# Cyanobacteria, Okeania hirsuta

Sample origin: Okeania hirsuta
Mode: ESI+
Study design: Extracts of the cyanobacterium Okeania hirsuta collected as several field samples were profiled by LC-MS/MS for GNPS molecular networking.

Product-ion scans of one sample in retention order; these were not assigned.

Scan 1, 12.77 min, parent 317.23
strong (>30%): 281.191 299.250
medium (5-30%): 139.074 189.143 203.145 205.159 215.104 229.094 247.179
weak (<5%): 169.133 185.142 197.180 199.129 211.251

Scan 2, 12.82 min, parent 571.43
strong (>30%): 411.286 441.271 471.336
medium (5-30%): 275.159 277.098 337.352 412.392 442.449 453.281 472.257 479.257 511.499 512.322 553.438

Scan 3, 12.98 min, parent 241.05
strong (>30%): 223.270 226.187
medium (5-30%): 177.107 181.098 183.058 212.973

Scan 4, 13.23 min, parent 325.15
strong (>30%): 275.319 307.103
medium (5-30%): 187.169 239.078 293.164 307.808
weak (<5%): 257.300

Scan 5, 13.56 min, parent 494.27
strong (>30%): 430.395 440.265 448.282 458.282
medium (5-30%): 276.246 295.208 379.129 396.424 412.372 429.788 431.397 459.463 476.348 477.219

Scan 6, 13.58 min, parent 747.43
strong (>30%): 719.386 720.384
medium (5-30%): 662.335 729.355 730.368
weak (<5%): 663.372

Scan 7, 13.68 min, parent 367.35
strong (>30%): 195.070 249.137 267.278 335.397 337.210 349.224
medium (5-30%): 317.323 331.162 340.274
weak (<5%): 275.082

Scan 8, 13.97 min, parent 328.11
strong (>30%): 275.312 293.179
weak (<5%): 257.129

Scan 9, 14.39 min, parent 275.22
strong (>30%): 257.227
medium (5-30%): 119.081 132.960 147.116 159.052 171.204 173.104 183.132 191.237 197.228 201.094 213.100 217.115 239.198

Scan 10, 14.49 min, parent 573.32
strong (>30%): 270.968 345.059
medium (5-30%): 199.008 272.099 555.289
weak (<5%): 288.957 346.029

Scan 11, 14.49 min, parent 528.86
strong (>30%): 367.414
medium (5-30%): 302.720 482.159 486.095 510.181 517.703
weak (<5%): 458.465 484.865

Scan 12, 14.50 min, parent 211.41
strong (>30%): 165.186 169.193
medium (5-30%): 109.115 115.144 123.069 137.089 139.112 141.124 155.109 163.197 179.108 193.132 193.919
weak (<5%): 68.882

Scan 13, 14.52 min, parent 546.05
strong (>30%): 481.122 526.987
medium (5-30%): 222.193 323.100 363.259 405.845 455.394 482.241 497.478 498.465 509.161 510.559 515.443 528.434

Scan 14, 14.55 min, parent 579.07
strong (>30%): 353.322 560.407 561.292
medium (5-30%): 243.240 261.216 543.187
weak (<5%): 335.057 443.406

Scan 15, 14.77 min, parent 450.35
strong (>30%): 386.254 414.258
medium (5-30%): 187.167 250.975 335.081 336.227 352.270 368.344 378.196 387.322 396.245 404.255 422.303 432.316

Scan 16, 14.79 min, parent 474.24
strong (>30%): 456.234
medium (5-30%): 424.239 442.093

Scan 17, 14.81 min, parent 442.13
strong (>30%): 424.159
medium (5-30%): 182.888 189.234 199.974 207.127 218.067 406.090
weak (<5%): 147.173

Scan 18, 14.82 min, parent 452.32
strong (>30%): 337.165 386.347 414.369
medium (5-30%): 164.072 187.004 192.132 368.356 387.349 396.463 406.233 420.235 424.269 434.256 443.018

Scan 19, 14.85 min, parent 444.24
strong (>30%): 426.137
medium (5-30%): 189.212 202.180 207.221 220.147 370.264 388.300 408.078
weak (<5%): 163.886 184.916

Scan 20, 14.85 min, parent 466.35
strong (>30%): 338.110
medium (5-30%): 336.160 337.249 400.304

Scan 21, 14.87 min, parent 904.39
strong (>30%): 487.288 591.261 687.775 747.321 805.497 806.482 885.245 886.610
medium (5-30%): 549.401 577.428 767.229 803.854 833.522 867.327

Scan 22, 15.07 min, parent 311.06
strong (>30%): 265.156 275.158 293.233
medium (5-30%): 134.900 140.856 147.139 149.037 181.103 227.053 229.175 239.254 247.281 283.257 300.820

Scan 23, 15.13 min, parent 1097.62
strong (>30%): 999.539 1000.518 1027.480
medium (5-30%): 553.445 567.357 679.391 937.564 938.558 953.635 979.556 980.561 1028.605 1037.538
weak (<5%): 551.373

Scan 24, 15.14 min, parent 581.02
strong (>30%): 272.894 331.269 520.260 521.285 537.380 562.229 563.262
medium (5-30%): 352.276 366.936 478.379 522.874 535.281 545.237 549.397

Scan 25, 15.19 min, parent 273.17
strong (>30%): 197.238 199.231 203.137 215.024 255.200
medium (5-30%): 133.007 142.014 158.920 161.066 211.247 222.998 227.159 237.247 255.815

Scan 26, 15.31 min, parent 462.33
strong (>30%): 398.275 408.313 426.200
medium (5-30%): 347.124 380.200 381.279 399.334 416.279 427.390 434.264 444.335
weak (<5%): 245.105

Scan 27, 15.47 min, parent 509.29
strong (>30%): 259.065 347.308 491.281
medium (5-30%): 185.095 323.338 325.402 411.234 476.269 477.271 492.131
weak (<5%): 278.095 377.194 462.235

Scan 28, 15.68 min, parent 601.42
strong (>30%): 270.923 289.011 345.042
medium (5-30%): 198.961 229.025 272.013 290.066 346.233
weak (<5%): 301.306

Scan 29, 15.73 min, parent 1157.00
strong (>30%): 617.873 755.328 827.429 845.277 1139.132 1141.548
medium (5-30%): 545.240 601.462 681.339 828.404 900.947 933.739 1134.954 1136.439

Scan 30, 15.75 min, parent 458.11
strong (>30%): 202.144 408.263 440.052
medium (5-30%): 148.182 182.212 405.863 413.385 419.329 422.113 425.095 426.024 440.653
weak (<5%): 456.453

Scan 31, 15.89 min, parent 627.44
strong (>30%): 270.959 345.046
medium (5-30%): 198.906 272.089 346.078 609.318
weak (<5%): 241.126 289.017

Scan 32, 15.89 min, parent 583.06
strong (>30%): 247.214 282.973 339.320 357.024 521.613 522.415 523.394 564.207 565.276
medium (5-30%): 264.907 401.283 481.493 486.266 520.368

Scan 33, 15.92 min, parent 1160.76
strong (>30%): 603.534 1141.227 1142.194
medium (5-30%): 523.451 601.371 602.406 604.268 628.010 811.194 905.665 1020.288 1099.595 1101.508 1143.671

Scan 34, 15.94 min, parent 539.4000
strong (>30%): 239.150 257.143 313.284
medium (5-30%): 190.961 265.073 355.180 503.392 521.207
weak (<5%): 478.263

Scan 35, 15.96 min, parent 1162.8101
strong (>30%): 603.268 604.208 605.696 846.932 922.921 1141.522 1142.738
medium (5-30%): 353.056 560.410 629.556 879.066 897.748 1071.100 1125.620

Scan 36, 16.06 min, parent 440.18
strong (>30%): 408.253 422.084
medium (5-30%): 354.222 386.116 390.076
weak (<5%): 163.048 166.945 224.214

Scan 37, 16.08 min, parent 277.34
strong (>30%): 120.926 135.080 149.075 163.059 241.244 259.175
medium (5-30%): 93.060 107.006 161.104 181.112 195.091 207.138 221.075 235.182

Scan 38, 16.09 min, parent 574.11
strong (>30%): 464.267 494.358
medium (5-30%): 244.057 347.257 444.239 446.471 468.939 495.341 514.067 528.981 539.088 542.341 555.318 556.422

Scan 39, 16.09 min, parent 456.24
strong (>30%): 424.222
medium (5-30%): 200.102 217.920 388.134
weak (<5%): 402.488

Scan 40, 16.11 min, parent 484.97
strong (>30%): 399.223 424.219 452.206 470.031 474.855
medium (5-30%): 215.242 350.803 383.437 397.361 446.270 448.399 449.418 467.436 470.981

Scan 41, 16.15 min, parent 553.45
strong (>30%): 517.452 535.360
medium (5-30%): 341.235 369.337 379.365 383.446 419.371 433.428 447.532 465.246 483.409 499.358
weak (<5%): 225.232 391.421

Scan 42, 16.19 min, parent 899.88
strong (>30%): 561.781 565.290 631.580 669.819 817.394 828.476 830.869 839.304 861.594 863.368
medium (5-30%): 583.662 845.405 852.940 881.546

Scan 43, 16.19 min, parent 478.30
strong (>30%): 363.152 414.374 442.347 448.328 450.329
medium (5-30%): 204.963 268.151 396.210 418.269 432.179 441.287 446.326 447.371 460.280

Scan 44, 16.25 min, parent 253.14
strong (>30%): 217.171 234.983
medium (5-30%): 131.047 132.997 134.045 171.118 173.200 174.929 189.133 193.153 196.947 199.142 207.089 210.931

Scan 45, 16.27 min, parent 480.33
strong (>30%): 365.281 414.260 415.402 442.326 443.418 452.310
medium (5-30%): 364.203 396.323 397.277 424.281 434.122 444.480 451.373 462.373

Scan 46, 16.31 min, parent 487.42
strong (>30%): 184.995 203.160 259.088
medium (5-30%): 325.280 374.317 395.026 468.693 469.343
weak (<5%): 440.964 454.915

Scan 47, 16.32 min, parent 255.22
strong (>30%): 173.084 199.041 217.081 237.096
medium (5-30%): 131.023 133.006 145.057 171.037 175.028 181.073 194.992 209.084 213.116 219.134

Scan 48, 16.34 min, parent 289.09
strong (>30%): 87.984 106.041 220.905 225.129 243.126 270.267 279.985
medium (5-30%): 105.012 135.073 176.991 184.040 205.184 232.839 253.289

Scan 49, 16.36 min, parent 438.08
strong (>30%): 310.138 370.273 402.345 406.205 420.207
medium (5-30%): 153.852 184.152 258.192 296.061 342.326 388.274 396.420 419.411 429.512

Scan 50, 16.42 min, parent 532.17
strong (>30%): 458.147
medium (5-30%): 318.873 322.149 351.135 369.415 387.308 405.375 423.200 459.400 472.212 496.522 497.361 499.838 514.529

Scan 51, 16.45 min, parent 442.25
strong (>30%): 148.023 189.099 380.392 392.216 409.502 427.285
medium (5-30%): 131.056 145.107 182.132 200.954 315.058 354.419 386.369 423.856

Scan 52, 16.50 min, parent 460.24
strong (>30%): 427.212 428.134
medium (5-30%): 202.163 203.034 426.125
weak (<5%): 380.951 409.270

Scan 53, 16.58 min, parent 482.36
strong (>30%): 415.317 443.348 453.263
medium (5-30%): 280.249 365.074 366.176 397.349 414.676 416.335 417.375 425.294 435.243 444.314 463.341

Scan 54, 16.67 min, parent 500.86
strong (>30%): 209.117 422.424 467.943 482.530 484.667 485.823
medium (5-30%): 400.124 408.031 426.182 467.342 490.288
weak (<5%): 358.320

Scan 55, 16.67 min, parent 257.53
strong (>30%): 87.983 88.939
medium (5-30%): 102.000 240.141
weak (<5%): 230.063

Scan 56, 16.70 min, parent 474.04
strong (>30%): 149.182
medium (5-30%): 309.968 381.345 462.089

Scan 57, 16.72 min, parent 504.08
strong (>30%): 316.152 429.143 444.374 468.429 471.174 473.474 476.329
medium (5-30%): 224.242 243.995 408.417 416.249 431.516 459.682 486.124

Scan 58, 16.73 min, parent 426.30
strong (>30%): 164.039 184.996 202.007 203.060 220.020 370.181 380.138
medium (5-30%): 146.995 156.931 174.044 182.031 189.153 224.167 408.206

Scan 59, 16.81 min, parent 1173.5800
strong (>30%): 657.330 1075.503
medium (5-30%): 529.285 587.312 655.276 656.719 658.369 817.352 818.444 925.583 926.701 1076.645 1103.491 1104.551

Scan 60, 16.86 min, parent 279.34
strong (>30%): 94.961 108.981 123.000 137.038 165.068 204.912 209.132 223.184 243.169 261.183
medium (5-30%): 149.004 151.158 179.007 195.009

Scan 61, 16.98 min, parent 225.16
strong (>30%): 207.162
medium (5-30%): 99.015 179.181 183.166 197.187
weak (<5%): 131.071 173.040 210.083

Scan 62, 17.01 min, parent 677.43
strong (>30%): 515.333
medium (5-30%): 277.090 365.161 421.245 516.399

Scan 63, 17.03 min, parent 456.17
strong (>30%): 424.209
medium (5-30%): 200.134 259.903 378.250
weak (<5%): 406.378

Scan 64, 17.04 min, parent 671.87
strong (>30%): 527.431 585.437 596.519 635.237 643.453 653.613
medium (5-30%): 242.085 393.276 397.885 573.443 599.347 611.605 612.493 656.200

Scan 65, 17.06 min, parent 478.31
strong (>30%): 414.288 442.373
medium (5-30%): 363.161 380.200 396.279 415.499 424.345 432.443 443.469 450.331 460.213
weak (<5%): 342.353 386.351 446.504

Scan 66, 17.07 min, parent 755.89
strong (>30%): 476.297 637.371 695.280 696.222 699.487 719.331 724.379 737.344 745.582
medium (5-30%): 571.233 608.548 638.691 647.101 681.144

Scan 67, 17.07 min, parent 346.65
strong (>30%): 228.021 266.145 273.786 338.162
medium (5-30%): 155.925 236.236 276.748 293.042 317.250 320.849 328.701
weak (<5%): 104.989 164.063 303.081

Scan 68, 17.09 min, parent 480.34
strong (>30%): 414.265 415.216 442.333 443.334 451.429 452.433
medium (5-30%): 363.949 365.119 396.218 397.312 424.328 444.302 461.325 462.358

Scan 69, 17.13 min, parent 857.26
strong (>30%): 579.329
medium (5-30%): 301.237 578.697

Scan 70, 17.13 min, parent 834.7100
strong (>30%): 403.352 541.367 554.901 566.396 596.391 655.410 679.565 705.110 766.580 774.465 802.482 803.668 816.315
medium (5-30%): 775.340

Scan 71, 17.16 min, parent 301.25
strong (>30%): 240.302 255.156 269.167 283.106
medium (5-30%): 104.105 130.943 135.155 172.993 217.162 241.257 254.115 265.231 271.202 284.194

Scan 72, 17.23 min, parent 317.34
strong (>30%): 299.322
medium (5-30%): 105.852 187.891 195.807 196.786 203.030 215.127 229.227 232.806 261.232 271.225 281.241 302.126 302.749

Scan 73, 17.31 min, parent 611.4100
strong (>30%): 567.316
medium (5-30%): 537.358 538.296 565.355 568.384 579.314

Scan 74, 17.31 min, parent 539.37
strong (>30%): 323.101 324.203 325.226
medium (5-30%): 408.332 520.307 521.354
weak (<5%): 506.195

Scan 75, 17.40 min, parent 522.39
strong (>30%): 462.231 486.288
medium (5-30%): 406.181 426.309 434.390 444.363 450.382 463.245 487.525 504.311
weak (<5%): 427.318 505.317

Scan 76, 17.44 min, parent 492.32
strong (>30%): 377.118 378.300 428.301 446.297 456.383 464.333
medium (5-30%): 360.397 392.285 410.440 429.229 438.336 455.551 457.347 474.454

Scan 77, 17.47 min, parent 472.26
strong (>30%): 440.302 454.387
medium (5-30%): 439.444
weak (<5%): 236.129 367.334 436.282

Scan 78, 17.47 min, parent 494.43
strong (>30%): 428.188 429.361 448.490 456.312 457.224 458.327 465.280 466.455 475.657 476.503
medium (5-30%): 410.390 411.423 438.384 439.430

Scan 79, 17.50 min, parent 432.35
strong (>30%): 164.033 200.217 396.135 397.295 400.438 401.378 404.410 414.110 418.325 424.455
medium (5-30%): 289.306 340.110 359.149 379.169

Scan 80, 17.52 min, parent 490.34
strong (>30%): 446.266 454.386 458.295
medium (5-30%): 217.103 258.234 293.335 309.852 312.250 347.393 348.159 398.759 447.416 459.319 472.178

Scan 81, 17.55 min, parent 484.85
strong (>30%): 344.389 355.730 382.326 404.072 411.325 423.472 424.157 448.415 449.227 456.314 467.316 472.298
medium (5-30%): 427.465 466.453

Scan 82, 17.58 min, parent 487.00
strong (>30%): 148.017 369.319 396.154 397.390 441.905 468.122 468.967 469.762 471.320 472.045
medium (5-30%): 347.367 388.085 430.694 443.381

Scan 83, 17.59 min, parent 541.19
strong (>30%): 467.980
medium (5-30%): 325.162 326.173 327.152 436.193
weak (<5%): 522.338

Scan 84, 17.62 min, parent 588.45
strong (>30%): 513.315
medium (5-30%): 457.282 469.395 504.294 514.346
weak (<5%): 439.283

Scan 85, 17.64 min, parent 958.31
strong (>30%): 461.281 679.589 864.315 899.305 908.672
medium (5-30%): 431.249 584.498 677.728 678.504 764.992 785.638 813.143 922.647 939.363

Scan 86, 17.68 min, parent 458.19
strong (>30%): 408.171 425.178 426.273
medium (5-30%): 163.949 202.121 223.249 286.293 324.209 352.268 400.345 402.339 443.105 444.134
weak (<5%): 283.252

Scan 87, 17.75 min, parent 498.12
strong (>30%): 466.088
medium (5-30%): 184.081 185.036 378.299 406.208 479.483
weak (<5%): 352.304

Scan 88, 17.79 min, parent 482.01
strong (>30%): 390.148 410.424 411.275 413.152 415.433 422.226 425.082 436.304 443.356 449.301 450.272 453.263
medium (5-30%): 250.094 435.104

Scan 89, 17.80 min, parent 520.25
strong (>30%): 424.302 432.250 460.279 484.285 492.196
medium (5-30%): 247.076 264.029 396.265 425.408 433.285 456.201 459.668 461.288 478.227

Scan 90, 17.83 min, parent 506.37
strong (>30%): 445.281 446.247
medium (5-30%): 408.271 409.365 444.534 447.207

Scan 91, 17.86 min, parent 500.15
strong (>30%): 467.122 468.113
medium (5-30%): 379.189 380.283 407.010 466.475
